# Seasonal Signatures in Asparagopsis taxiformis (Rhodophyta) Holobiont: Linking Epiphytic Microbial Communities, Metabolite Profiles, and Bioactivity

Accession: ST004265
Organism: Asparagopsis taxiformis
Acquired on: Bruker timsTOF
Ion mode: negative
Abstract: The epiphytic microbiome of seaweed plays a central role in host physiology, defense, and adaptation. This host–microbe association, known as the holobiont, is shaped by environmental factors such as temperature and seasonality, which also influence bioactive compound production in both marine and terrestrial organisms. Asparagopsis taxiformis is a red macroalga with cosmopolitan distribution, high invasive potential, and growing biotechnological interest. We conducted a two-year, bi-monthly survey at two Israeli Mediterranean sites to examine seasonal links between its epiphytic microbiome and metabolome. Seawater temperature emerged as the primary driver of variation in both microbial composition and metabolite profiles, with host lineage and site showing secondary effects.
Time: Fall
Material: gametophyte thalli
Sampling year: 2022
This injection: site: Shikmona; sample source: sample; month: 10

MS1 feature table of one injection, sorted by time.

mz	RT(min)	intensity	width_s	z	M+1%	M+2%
264.9260	0.28	1.4e3	6	-	-	-
143.9158	0.37	1.9e3	17	-	-	-
294.6903	0.43	3.7e3	10	-	-	-
198.8869	0.48	1.8e3	9	-	-	-
224.8157	0.51	3.7e3	9	-	-	-
103.0039	0.51	3.6e3	7	-	-	-
300.8027	0.51	3.6e3	7	-	-	-
350.7343	0.51	3.6e3	13	-	-	-
296.8073	0.51	2.5e3	7	-	-	-
304.7862	0.54	3.4e3	9	-	-	-
243.0624	0.54	3.3e3	7	-	-	-
181.0096	0.54	3.0e3	11	-	-	-
255.2331	0.60	1.7e3	26	-	-	-
160.9769	0.64	3.6e3	9	-	-	-
198.8401	0.64	2.7e3	15	-	-	-
360.9770	0.64	2.0e3	8	-	-	-
356.8445	0.70	2.7e3	25	-	-	-
202.8361	0.70	2.6e3	18	-	-	-
388.6634	0.70	2.0e3	8	-	-	-
386.8555	0.73	1.9e3	11	-	-	-
354.8464	0.73	1.8e3	17	-	-	-
414.8496	0.76	3.4e3	25	-	-	-
412.8518	0.80	1.6e3	19	-	-	-
311.7456	0.84	2.3e3	122	-	-	-
260.8416	0.84	1.7e3	27	-	-	-
256.8455	0.87	2.2e3	35	-	-	-
312.9193	0.91	2.6e3	6	-	-	-
446.6415	0.91	1.6e3	34	-	-	-
718.3151	0.91	1.6e3	36	-	-	-
258.8435	0.98	2.9e3	43	-	-	-
254.8179	0.98	2.6e3	59	-	-	-
441.6454	0.98	1.8e3	38	-	-	-
338.7409	1.09	1.7e3	75	-	-	-
112.9856	1.33	1.2e3	13	-	-	-
200.8735	1.41	1.6e3	56	-	-	-
718.3145	1.41	1.2e3	7	-	-	-
224.8363	1.52	1.4e3	16	-	-	-
441.6459	1.52	1.1e3	6	-	-	-
366.7930	1.53	1.4e3	11	-	-	-
344.7414	1.53	1.3e3	10	-	-	-
256.8910	1.57	1.6e3	42	-	-	-
449.6505	1.57	1.5e3	68	-	-	-
332.8174	1.67	1.3e3	10	-	-	-
366.7934	1.74	1.3e3	10	-	-	-
416.7398	1.77	1.3e3	13	-	-	-
476.6945	1.77	1.2e3	16	-	-	-
404.7252	1.88	2.7e3	92	-	-	-
750.3945	1.89	1.8e3	57	-	-	-
752.3903	1.89	1.3e3	29	-	-	-
356.8441	1.91	1.5e3	54	-	-	-
156.9434	1.94	1.3e3	11	-	-	-
531.6301	1.98	3.7e3	105	-	-	-
200.8732	2.03	1.1e3	7	-	-	-
234.9764	2.10	1.2e3	10	-	-	-
310.7756	2.12	1.6e3	98	-	-	-
332.8173	2.12	1.2e3	9	-	-	-
441.6457	2.17	1.6e3	40	-	-	-
332.8173	2.24	1.6e3	25	-	-	-
338.7409	2.24	1.2e3	12	-	-	-
358.7393	2.28	1.2e3	6	-	-	-
420.6770	2.33	1.8e3	61	-	-	-
255.2334	2.40	1.8e3	55	-	-	-
188.9400	2.45	1.0e3	6	-	-	-
376.7250	2.52	1.6e3	58	-	-	-
446.6413	2.58	2.4e3	135	-	-	-
316.7918	2.60	1.9e3	93	-	-	-
421.7391	2.76	1.3e3	10	-	-	-
227.8308	2.87	3.3e3	149	-	-	-
416.7832	2.89	2.2e3	69	-	-	-
224.8364	2.93	1.8e3	60	-	-	-
450.7767	3.02	1.4e3	24	-	-	-
292.7739	3.15	1.3e3	19	-	-	-
166.8978	3.30	3.5e3	117	-	-	-
448.6393	3.44	1.4e3	12	-	-	-
428.8279	3.65	1.3e3	33	-	-	-
156.9433	3.68	2.6e3	100	-	-	-
322.8633	3.68	1.3e3	31	-	-	-
306.8979	3.70	2.0e3	89	-	-	-
264.9261	3.73	1.8e3	49	-	-	-
361.7403	3.82	2.1e3	34	-	-	-
359.7422	3.82	2.1e3	34	-	-	-
346.8477	3.84	1.2e3	15	-	-	-
415.8528	3.87	1.7e3	27	-	-	-
255.2334	3.92	1.7e3	53	-	-	-
370.8909	3.94	1.3e3	10	-	-	-
394.8515	3.97	3.8e3	86	-	-	-
308.8846	4.04	1.2e3	12	-	-	-
235.9057	4.06	1.8e3	32	-	-	-
116.9508	4.06	1.7e3	75	-	-	-
350.8704	4.06	1.5e3	19	-	-	-
388.8352	4.06	1.5e3	36	-	-	-
366.8294	4.06	1.2e3	7	-	-	-
144.9757	4.09	1.4e3	21	-	-	-
288.8876	4.15	3.1e3	73	-	-	-
310.8780	4.20	1.3e3	7	-	-	-
346.8478	4.21	1.2e3	11	-	-	-
406.7249	4.23	3.4e3	24	-	-	-
378.7650	4.23	2.4e3	21	-	-	-
408.7234	4.25	1.7e3	20	-	-	-
404.7268	4.25	1.6e3	20	-	-	-
